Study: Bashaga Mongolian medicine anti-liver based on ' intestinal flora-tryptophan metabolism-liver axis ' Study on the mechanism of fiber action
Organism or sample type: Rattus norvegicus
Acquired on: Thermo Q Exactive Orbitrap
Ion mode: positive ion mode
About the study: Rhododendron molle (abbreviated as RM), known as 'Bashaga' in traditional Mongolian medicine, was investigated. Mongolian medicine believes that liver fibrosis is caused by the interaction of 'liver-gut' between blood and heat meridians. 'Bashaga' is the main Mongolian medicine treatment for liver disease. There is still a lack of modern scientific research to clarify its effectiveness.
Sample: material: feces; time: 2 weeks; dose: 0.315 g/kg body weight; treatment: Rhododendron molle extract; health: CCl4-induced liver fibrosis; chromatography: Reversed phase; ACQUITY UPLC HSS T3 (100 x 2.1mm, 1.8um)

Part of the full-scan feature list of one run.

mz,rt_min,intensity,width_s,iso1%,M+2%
255.1591,3.68,9.4e5,17,-,-
346.2585,3.68,9.2e5,11,-,-
249.0757,3.68,9.1e5,11,-,-
209.1536,3.68,8.9e5,11,-,-
625.3593,3.68,8.6e5,11,-,-
363.2166,3.68,8.4e5,30,-,-
275.0549,3.68,7.4e5,9,-,-
293.1856,3.68,7.2e5,15,-,-
158.1905,3.68,7.0e5,13,-,-
390.2848,3.68,6.6e5,9,-,-
135.0806,3.68,6.4e5,51,-,-
175.1482,3.68,6.0e5,17,-,-
401.1229,3.68,5.6e5,9,-,-
532.2684,3.68,5.6e5,9,-,-
265.1434,3.68,5.0e5,38,-,-
446.2945,3.68,5.0e5,11,-,-
271.0962,3.68,4.8e5,17,-,-
521.3947,3.68,4.5e5,8,-,-
379.3059,3.68,4.5e5,8,-,-
283.1541,3.68,4.3e5,23,-,-
435.2862,3.68,4.1e5,25,-,-
237.0757,3.68,4.1e5,17,-,-
227.1642,3.68,3.8e5,8,-,-
214.2165,3.68,3.5e5,11,-,-
191.1431,3.68,3.4e5,28,-,-
261.1484,3.68,3.2e5,25,-,-
173.0962,3.68,2.9e5,15,-,-
201.1275,3.68,2.8e5,17,-,-
191.0815,3.71,2.5e6,8,-,-
175.0755,3.71,2.3e6,8,-,-
341.1021,3.71,2.2e6,19,18,-
331.1177,3.71,1.4e6,15,-,-
359.1127,3.71,1.1e6,11,-,-
361.1644,3.71,1.1e6,8,-,-
235.1329,3.71,9.8e5,30,-,-
279.1591,3.71,7.9e5,53,-,-
349.2585,3.71,7.9e5,13,-,-
201.0546,3.71,7.8e5,8,-,-
365.1958,3.71,7.0e5,23,-,-
329.2112,3.71,5.8e5,21,-,-
371.1128,3.71,4.5e5,23,-,-
109.5220,3.71,3.2e5,40,-,-
111.5223,3.71,2.9e5,13,-,-
108.0233,3.71,2.7e5,32,-,-
373.2579,3.71,2.7e5,17,-,-
285.1694,3.71,2.6e5,15,-,-
187.1118,3.71,2.5e5,13,-,-
327.2317,3.75,2.2e6,13,-,-
345.2425,3.75,1.9e6,13,-,-
389.1596,3.75,1.2e6,17,-,-
253.1434,3.75,1.1e6,19,-,-
205.0860,3.75,1.1e6,32,-,-
313.2373,3.75,9.9e5,17,-,-
289.1799,3.75,5.7e5,34,-,-
385.2208,3.75,5.3e5,13,-,-
175.1119,3.75,5.1e5,36,-,-
424.3054,3.75,4.8e5,8,-,-
195.1017,3.75,4.8e5,32,-,-
271.1540,3.75,4.1e5,34,-,-
185.1325,3.75,3.8e5,36,-,-
115.0546,3.75,3.0e5,30,-,-
171.1169,3.75,2.4e5,13,-,-
503.4207,3.78,1.8e6,13,35,-
149.0599,3.78,1.3e6,15,-,-
168.1021,3.78,1.0e6,11,-,-
331.2478,3.78,9.0e5,13,-,-
363.2529,3.78,8.8e5,13,-,-
208.0969,3.78,8.5e5,13,-,-
448.2801,3.78,6.1e5,13,-,-
153.0547,3.78,5.2e5,32,-,-
309.2060,3.82,2.4e6,21,24,-
291.1954,3.82,1.8e6,34,19,-
439.3172,3.82,1.7e6,15,27,-
295.0967,3.82,1.5e6,13,-,-
195.0654,3.82,1.4e6,11,-,-
197.0810,3.82,9.7e5,8,-,-
151.0755,3.82,9.3e5,13,-,-
136.0759,3.82,7.8e5,11,-,-
452.3230,3.82,7.6e5,8,-,-
267.0427,3.82,6.9e5,13,-,-
371.2417,3.82,6.2e5,17,-,-
273.1679,3.82,5.6e5,13,-,-
153.0911,3.82,5.5e5,49,-,-
221.1173,3.82,5.4e5,32,-,-
297.1693,3.82,5.2e5,58,-,-
295.1538,3.82,5.1e5,28,-,-
348.1442,3.82,4.9e5,8,-,-
383.2051,3.82,4.8e5,26,-,-
432.2961,3.82,4.8e5,8,-,-
347.1128,3.82,4.7e5,25,-,-
157.1013,3.82,3.6e5,75,-,-
123.0807,3.82,3.6e5,60,-,-
293.1381,3.82,2.9e5,21,-,-
179.0704,3.85,2.5e6,11,-,-
313.1070,3.85,1.5e6,15,-,-
359.1490,3.85,1.5e6,8,-,-
319.1653,3.85,1.4e6,8,-,-
207.1017,3.85,1.1e6,19,-,-
417.1545,3.85,1.1e6,15,-,-
337.2373,3.85,1.0e6,36,-,-
329.2321,3.85,9.8e5,13,-,-
351.2165,3.85,9.8e5,54,-,-
123.0443,3.85,9.7e5,11,-,-
239.1642,3.85,9.3e5,21,-,-
317.2111,3.85,8.9e5,38,-,-
530.3146,3.85,8.7e5,11,-,-
251.1278,3.85,8.1e5,23,-,-
327.2167,3.85,7.9e5,38,-,-
413.2513,3.85,7.4e5,17,-,-
263.1642,3.85,7.2e5,34,-,-
189.0911,3.85,7.2e5,19,-,-
281.1747,3.85,7.1e5,32,-,-
205.1225,3.85,6.1e5,23,-,-
177.0911,3.85,6.0e5,36,-,-
341.1383,3.85,5.9e5,11,-,-
223.1329,3.85,5.2e5,25,-,-
465.3212,3.85,5.1e5,43,-,-
627.3386,3.85,5.0e5,19,-,-
327.1229,3.85,4.8e5,13,-,-
407.2050,3.85,4.5e5,8,-,-
427.2309,3.85,4.5e5,13,-,-
247.1330,3.85,4.1e5,43,-,-
339.1795,3.85,4.1e5,26,-,-
293.1750,3.85,4.0e5,28,-,-
455.2792,3.85,3.8e5,60,-,-
359.2215,3.85,3.8e5,71,-,-
331.1903,3.85,3.8e5,54,-,-
299.1852,3.85,3.6e5,21,-,-
123.1171,3.85,3.6e5,8,-,-
415.2847,3.85,3.4e5,15,-,-
189.1275,3.85,3.4e5,60,-,-
107.0496,3.85,3.2e5,19,-,-
305.1753,3.85,3.0e5,47,-,-
311.2217,3.89,2.6e6,13,20,-
369.2254,3.89,2.4e6,13,-,-
401.3375,3.89,2.4e6,11,21,-
417.3321,3.89,2.0e6,11,-,-
473.1421,3.89,2.0e6,8,-,-
237.1850,3.89,1.8e6,11,-,-
474.2599,3.89,1.6e6,6,-,-
347.2429,3.89,1.3e6,11,-,-
327.1592,3.89,1.3e6,17,-,-
905.3940,3.89,1.2e6,8,53,-
883.4120,3.89,1.2e6,8,59,-
247.1694,3.89,1.1e6,19,-,-
476.2997,3.89,1.0e6,8,-,-
427.2841,3.89,9.3e5,71,-,-
435.1651,3.89,8.6e5,11,-,-
265.1799,3.89,8.5e5,23,-,-
319.2267,3.89,8.4e5,39,-,-
315.2320,3.89,8.0e5,15,-,-
463.3049,3.89,7.6e5,58,-,-
477.3209,3.89,7.4e5,36,-,-
472.2440,3.89,6.9e5,17,-,-
549.1754,3.89,6.7e5,8,-,-
125.0964,3.89,6.3e5,17,-,-
233.0809,3.89,6.3e5,19,-,-
325.2008,3.89,6.2e5,36,-,-
133.0650,3.89,6.1e5,32,-,-
323.1851,3.89,6.1e5,34,-,-
283.1904,3.89,5.8e5,30,-,-
315.1955,3.89,5.5e5,34,-,-
299.2005,3.89,4.8e5,36,-,-
393.2261,3.89,4.7e5,39,-,-
219.1744,3.89,4.7e5,23,-,-
343.1177,3.89,4.6e5,24,-,-
217.1224,3.89,4.2e5,58,-,-
409.2202,3.89,4.2e5,36,-,-
215.1433,3.89,4.1e5,8,-,-
203.1068,3.89,3.9e5,30,-,-
565.3709,3.89,3.7e5,26,-,-
417.3003,3.89,3.5e5,19,-,-
399.2726,3.89,3.4e5,26,-,-
297.2214,3.89,3.2e5,19,-,-
433.2955,3.89,2.9e5,32,-,-
265.1053,3.89,2.7e5,21,-,-
443.1314,3.92,2.3e6,8,-,-
653.3066,3.92,1.8e6,13,35,-
467.2757,3.92,1.6e6,15,30,-
299.0915,3.92,1.5e6,8,-,-
299.1278,3.92,1.4e6,11,19,-
669.2514,3.92,1.4e6,8,-,-
494.3103,3.92,1.3e6,13,-,-
411.2889,3.92,1.3e6,43,28,-
421.3066,3.92,1.2e6,17,-,-
209.0809,3.92,1.0e6,32,-,-
225.0758,3.92,9.5e5,19,-,-
197.1174,3.92,8.9e5,11,-,-
466.3279,3.92,8.9e5,8,-,-
675.2881,3.92,8.5e5,11,-,-
233.1173,3.92,8.2e5,17,-,-
241.1799,3.92,8.2e5,15,-,-
329.1383,3.92,8.2e5,6,-,-
161.0598,3.92,7.9e5,28,-,-
411.2355,3.92,7.4e5,32,-,-
221.0810,3.92,6.9e5,15,-,-
461.2991,3.92,6.4e5,11,-,-
639.2414,3.92,6.3e5,11,-,-
271.2057,3.92,5.4e5,43,-,-
617.2607,3.92,5.3e5,13,-,-
